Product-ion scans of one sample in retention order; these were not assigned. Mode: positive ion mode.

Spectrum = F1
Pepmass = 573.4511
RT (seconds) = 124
mass/charge|rel. int.
116.964|4
134.976|5
137.132|5
195.036|46
205.158|5
229.215|5
232.987|5
279.235|8
319.193|13
401.360|7
421.350|7
429.049|5
453.191|7
457.137|5
459.336|5
463.341|5
513.169|13
513.227|100
513.313|7
519.415|6
555.438|33
573.458|44

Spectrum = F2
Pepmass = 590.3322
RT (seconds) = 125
mass/charge|rel. int.
100.114|4
183.043|4
184.073|4
229.003|15
279.234|13
315.240|5
331.254|7
379.109|11
385.341|16
435.168|70
457.371|6
459.355|13
473.268|20
491.238|14
501.393|4
519.418|8
519.445|5
532.341|41
537.424|12
555.446|68
573.452|100
590.329|18

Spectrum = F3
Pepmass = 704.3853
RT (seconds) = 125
mass/charge|rel. int.
184.073|9
492.345|6
510.354|100
704.379|11

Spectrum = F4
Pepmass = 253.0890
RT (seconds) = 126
mass/charge|rel. int.
59.063|39
88.938|3
114.953|3
116.969|73
134.979|6
152.990|2
195.037|100
253.090|10

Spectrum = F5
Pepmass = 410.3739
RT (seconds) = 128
mass/charge|rel. int.
57.071|2
59.062|40
71.087|2
73.067|2
113.133|2
115.075|3
149.024|47
151.076|2
166.094|2
167.035|3
217.021|2
261.156|3
279.157|5
322.244|2
369.208|2
375.252|2
375.325|2
392.326|2
393.230|14
393.309|2
393.331|3
410.376|100

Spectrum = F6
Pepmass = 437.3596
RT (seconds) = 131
mass/charge|rel. int.
59.063|38
149.019|7
195.032|7
214.957|8
256.964|100
256.986|7
274.979|11
307.234|8
314.983|12
316.987|6
317.010|10
319.187|13
319.206|6
377.065|15
377.086|9
377.156|14
377.186|16
377.215|15
395.125|5
401.349|7
419.356|17
420.354|5

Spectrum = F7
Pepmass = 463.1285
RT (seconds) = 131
mass/charge|rel. int.
195.036|21
207.035|46
223.063|39
239.006|17
265.025|18
266.999|29
281.048|100
297.073|19
297.089|15
325.989|17
341.026|59
342.019|45
342.956|20
345.211|17
355.071|55
359.012|14
371.107|47
427.324|15
430.087|15
445.370|44
446.124|49
446.391|16

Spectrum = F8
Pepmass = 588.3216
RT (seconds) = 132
mass/charge|rel. int.
83.087|1
100.113|17
244.996|1
321.029|1
377.092|5
433.153|36
489.218|1
532.256|1
553.421|1
571.430|2
586.436|1
588.322|100

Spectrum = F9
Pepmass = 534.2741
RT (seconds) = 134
mass/charge|rel. int.
147.023|4
244.996|7
279.116|3
321.028|8
377.089|20
377.122|4
433.155|100
478.214|3
489.210|5
534.270|59

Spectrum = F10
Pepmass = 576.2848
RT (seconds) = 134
mass/charge|rel. int.
88.077|11
244.997|3
321.036|2
377.092|9
412.181|1
412.205|1
433.154|33
489.209|4
520.208|2
574.454|1
576.282|100

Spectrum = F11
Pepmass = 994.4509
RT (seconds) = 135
mass/charge|rel. int.
321.026|3
377.091|19
433.154|34
489.213|100
506.241|29
865.270|3
865.302|5
921.365|7
977.380|2
977.444|4
994.452|33

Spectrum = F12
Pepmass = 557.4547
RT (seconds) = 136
mass/charge|rel. int.
195.033|1
301.211|46
371.229|2
374.100|1
409.310|1
433.155|2
437.122|2
437.206|11
453.219|2
455.221|4
471.238|1
487.158|1
497.224|3
497.266|2
497.296|2
499.290|2
521.435|2
522.431|3
539.429|2
539.456|3
540.437|2
557.453|100

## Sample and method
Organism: Homo sapiens
This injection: material: fasted plasma; method: positive mode QTOF; clinical group: bipolar disorder (type I)
Data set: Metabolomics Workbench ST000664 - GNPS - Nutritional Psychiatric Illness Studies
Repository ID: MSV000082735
